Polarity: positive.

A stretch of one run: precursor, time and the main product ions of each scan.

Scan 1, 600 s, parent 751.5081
133.085 76
144.995 82
145.023 73
161.093 82
191.024 76
224.168 86
233.173 86
268.083 98
309.260 120
337.136 92
373.223 76
393.203 73
401.217 89
407.204 76
418.984 92
422.001 82
532.344 79
564.065 82
569.382 76
607.393 117
717.472 92
735.175 111
747.886 82
748.016 79
749.030 127
749.534 241
749.791 130
751.506 999

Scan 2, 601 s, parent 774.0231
111.089 63
219.916 57
265.256 79
283.128 79
283.254 74
284.268 57
291.065 79
309.274 139
369.221 106
523.257 60
533.344 68
625.341 57
664.466 65
699.475 120
707.504 82
716.448 65
721.655 55
737.358 68
738.503 106
739.006 90
744.411 87
745.490 57
769.867 65
770.027 60
770.291 71
771.129 68
771.549 65
774.019 999

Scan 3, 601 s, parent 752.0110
87.055 102
95.073 123
108.088 91
133.030 67
227.095 72
309.275 228
326.989 72
327.263 75
355.433 94
489.318 67
663.438 102
664.469 91
672.959 70
677.799 104
693.808 72
696.783 94
716.516 94
717.501 88
725.190 94
726.919 75
748.523 187
749.168 78
749.496 169
749.548 107
749.839 252
750.022 163
750.160 185
752.014 999

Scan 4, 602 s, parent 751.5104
87.054 103
124.121 54
177.115 106
241.242 52
261.143 54
309.273 111
310.272 59
371.176 59
419.000 62
453.324 62
481.265 72
495.262 65
563.031 65
580.985 57
581.141 67
585.968 62
625.850 59
685.433 186
686.437 170
719.109 62
737.139 101
747.467 80
747.986 62
748.140 80
748.528 106
749.514 390
749.832 95
751.506 999

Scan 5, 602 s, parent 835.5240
173.077 999
174.079 35
201.180 26
330.056 26
337.197 24
371.100 29
433.301 25
440.198 31
471.243 26
527.376 23
528.348 32
547.334 32
556.276 23
569.400 30
633.459 27
641.424 27
664.324 25
705.016 36
749.024 24
751.507 82
752.000 54
752.503 33
756.502 30
766.037 47
783.182 27
797.978 24
832.561 25
833.948 30

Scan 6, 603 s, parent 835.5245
173.078 999
174.081 97
177.127 34
244.160 31
266.059 27
309.274 27
309.318 38
311.088 31
318.956 42
325.208 27
433.003 25
578.410 26
644.005 27
663.469 29
685.449 75
729.495 38
751.461 32
751.526 65
752.018 35
752.432 30
764.284 26
774.018 35
776.197 28
786.525 26
795.831 29
831.641 38
832.477 32
833.323 30

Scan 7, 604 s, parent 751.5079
87.100 33
134.093 40
217.100 39
309.280 67
310.285 56
315.061 41
358.219 48
383.137 35
428.974 36
489.314 34
507.412 36
580.973 35
685.392 50
685.459 47
686.442 54
694.479 35
696.819 38
707.150 38
711.755 35
716.995 41
731.481 35
748.188 98
748.237 35
749.023 167
749.162 61
749.515 234
749.841 186
751.507 999

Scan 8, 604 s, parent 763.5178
89.057 64
101.070 999
102.071 50
108.089 54
137.105 62
163.081 69
202.983 58
215.150 79
251.030 79
273.187 56
309.227 52
309.272 172
434.294 87
524.978 54
532.014 73
681.455 58
683.895 66
706.163 58
706.496 135
706.596 52
707.479 83
727.044 52
729.996 96
731.490 60
759.980 52
760.506 544
761.019 372
761.511 139

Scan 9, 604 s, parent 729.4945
685.437 999
686.439 625
687.442 186
688.447 21
706.490 28
725.508 25
725.825 68
726.160 43
726.483 37
727.503 25
729.496 220

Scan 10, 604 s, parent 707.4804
79.063 68
117.088 69
217.101 62
273.185 95
285.841 54
291.177 62
309.284 61
315.047 57
439.202 94
467.807 59
551.315 61
551.354 88
554.378 50
555.860 52
608.383 101
663.455 76
670.362 55
673.456 50
687.887 55
699.450 54
703.969 163
704.492 135
704.818 102
705.175 120
705.472 64
705.515 88
705.816 208
707.490 999

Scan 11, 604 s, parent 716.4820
129.987 88
185.112 78
195.005 102
213.100 91
221.234 88
239.078 85
269.997 91
272.180 98
302.212 85
309.278 203
310.278 152
349.114 139
371.247 91
380.263 88
383.136 81
387.048 98
416.256 75
417.394 78
449.310 88
465.818 95
505.344 95
525.371 75
538.148 88
706.143 85
713.007 95
713.302 139
714.496 146
716.490 999

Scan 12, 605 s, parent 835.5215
157.099 38
173.077 999
174.083 100
307.959 35
325.217 33
432.160 36
432.208 37
447.340 37
525.845 35
658.206 35
685.428 43
686.370 36
690.969 34
730.500 37
734.737 30
737.508 38
751.514 309
752.008 69
752.520 89
753.009 45
754.500 41
774.045 56
805.749 34
815.927 30
831.577 30
832.566 41
833.088 30
833.830 34

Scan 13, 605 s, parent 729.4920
685.435 999
686.441 616
687.445 138
688.446 23
725.492 43
725.831 64
726.166 70
726.508 40
729.496 277

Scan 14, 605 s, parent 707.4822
87.070 71
186.911 104
235.087 89
252.141 87
276.842 84
309.283 117
331.734 104
345.215 71
351.177 69
418.789 82
439.212 110
441.161 97
492.424 69
496.362 82
551.337 87
583.906 102
663.468 94
670.937 84
699.823 74
704.842 69
704.992 143
705.468 268
705.813 204
707.482 999

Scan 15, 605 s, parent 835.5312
162.048 36
173.053 51
173.078 999
174.080 129
407.962 39
496.829 46
527.028 36
559.376 40
632.342 48
669.021 35
685.429 133
711.433 42
717.491 51
729.497 67
751.509 100
752.014 188
752.513 49
753.022 39
753.111 36
758.361 49
777.776 42
799.952 36
819.526 46
831.574 56
832.453 33
833.086 59
833.253 40
833.503 46

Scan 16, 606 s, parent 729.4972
309.275 27
685.435 999
686.440 554
687.449 94
725.482 28
725.831 93
726.167 96
726.500 22
726.802 21
727.010 32
729.496 226

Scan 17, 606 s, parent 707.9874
87.044 30
100.074 26
117.092 35
203.038 38
228.811 24
258.888 28
309.282 35
310.869 41
326.220 30
438.762 27
525.843 26
551.327 34
607.390 24
608.351 26
651.426 30
663.460 61
664.456 24
701.266 28
704.496 42
704.832 48
705.034 31
705.447 33
705.483 74
705.663 29
705.812 69
706.149 899
706.484 999
707.977 192

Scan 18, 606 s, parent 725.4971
439.200 33
440.208 27
495.267 72
496.264 23
551.316 34
608.389 27
663.461 96
664.458 60
685.438 999
686.437 396
687.447 116
706.483 23
725.493 101

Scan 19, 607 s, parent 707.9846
135.115 29
137.109 39
175.141 30
182.962 23
204.151 27
229.143 31
257.837 34
262.998 26
309.276 69
311.284 24
351.216 28
383.145 27
447.291 36
551.350 25
612.411 26
641.421 28
664.453 52
672.953 45
681.705 27
693.605 25
704.500 29
705.502 90
705.811 37
706.154 788
706.233 33
706.365 30
706.479 999
707.995 161

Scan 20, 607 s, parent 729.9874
225.100 22
309.277 36
685.436 999
686.436 676
687.445 186
688.449 57
691.400 32
725.822 23
726.156 64
726.497 63
726.823 40
727.520 29
729.995 225

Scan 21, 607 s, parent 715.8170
99.078 308
108.084 192
117.086 308
161.018 198
227.809 198
244.166 267
247.159 233
247.829 185
267.174 198
309.278 226
353.019 185
371.243 233
383.257 205
410.267 233
431.278 192
439.309 198
445.273 178
457.302 205
476.316 192
495.297 239
549.086 198
554.364 205
637.812 185
686.710 246
695.900 219
700.144 239
713.497 205
715.813 999

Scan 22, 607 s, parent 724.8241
327.077 25
495.267 37
551.328 32
607.394 32
663.458 49
664.457 36
685.436 999
686.435 397
687.436 91
723.183 21
724.825 42

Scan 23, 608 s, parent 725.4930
349.204 24
439.207 20
440.224 26
495.268 27
496.270 23
551.327 26
663.460 116
664.462 47
685.436 999
686.442 453
687.437 83
706.148 21
723.501 28
725.495 295

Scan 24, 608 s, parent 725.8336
123.048 27
165.067 31
203.051 28
272.200 26
298.236 26
383.149 35
439.206 41
454.801 27
495.270 53
551.335 30
552.305 38
607.385 63
663.402 29
663.458 97
664.414 25
664.469 29
685.436 999
686.440 550
687.443 127
688.414 26
689.078 28
694.975 30
696.012 28
706.489 46
706.825 33
707.159 34
723.527 41
725.834 440

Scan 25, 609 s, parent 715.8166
173.086 92
177.119 119
209.077 131
247.828 200
256.151 92
273.179 92
295.269 96
301.188 131
301.214 96
325.165 104
351.223 177
417.166 88
421.306 96
424.261 135
491.793 96
517.118 88
538.339 100
545.096 146
553.331 92
664.210 146
669.320 100
685.472 150
685.969 131
699.878 100
708.476 111
711.125 108
714.168 131
715.814 999

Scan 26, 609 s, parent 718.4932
117.091 132
197.114 89
214.131 77
244.165 77
245.170 74
305.205 80
329.190 80
361.045 106
363.915 77
372.746 137
400.263 109
409.274 200
525.858 77
539.363 83
551.330 243
607.379 80
631.921 117
641.415 89
685.977 123
700.487 157
715.143 74
715.483 498
715.814 999
716.012 129
716.155 475
716.490 518
716.823 94
716.975 300

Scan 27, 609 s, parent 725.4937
83.085 44
99.076 47
181.083 43
194.124 32
220.743 33
302.207 32
309.280 39
445.275 37
495.263 38
505.331 35
551.331 103
578.658 35
611.916 38
663.459 47
664.470 32
672.425 34
685.441 999
686.440 419
687.192 36
687.450 102
702.434 32
708.765 33
722.488 58
723.501 51
723.825 39
723.878 37
725.497 693

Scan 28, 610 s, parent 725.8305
115.075 70
215.061 55
311.880 70
391.273 46
401.217 54
454.973 54
496.361 60
505.329 62
525.348 83
586.418 65
663.454 104
679.473 59
685.433 766
686.442 424
688.444 81
694.453 64
706.486 52
706.829 46
718.509 91
723.462 60
723.499 59
723.880 83
725.834 999

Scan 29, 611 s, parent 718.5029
101.091 82
115.081 88
167.111 77
227.806 77
244.166 222
247.831 82
286.857 122
305.198 75
306.209 150
409.777 75
421.154 77
438.286 100
495.321 143
555.382 82
680.205 84
685.474 120
685.957 97
698.982 82
700.141 84
715.161 72
715.477 766
715.812 999
715.960 72
716.150 620
716.227 72
716.484 702
716.816 281
716.992 406

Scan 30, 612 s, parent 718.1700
117.091 109
186.127 152
216.932 112
247.161 177
247.831 155
273.182 190
309.284 91
311.183 94
325.892 91
356.903 94
380.238 107
389.243 152
496.336 86
525.858 124
555.337 94
583.394 91
650.446 86
685.959 114
685.994 104
714.490 112
714.995 91
715.359 140
715.480 781
715.749 157
715.817 999
716.143 487
716.231 89
716.482 951
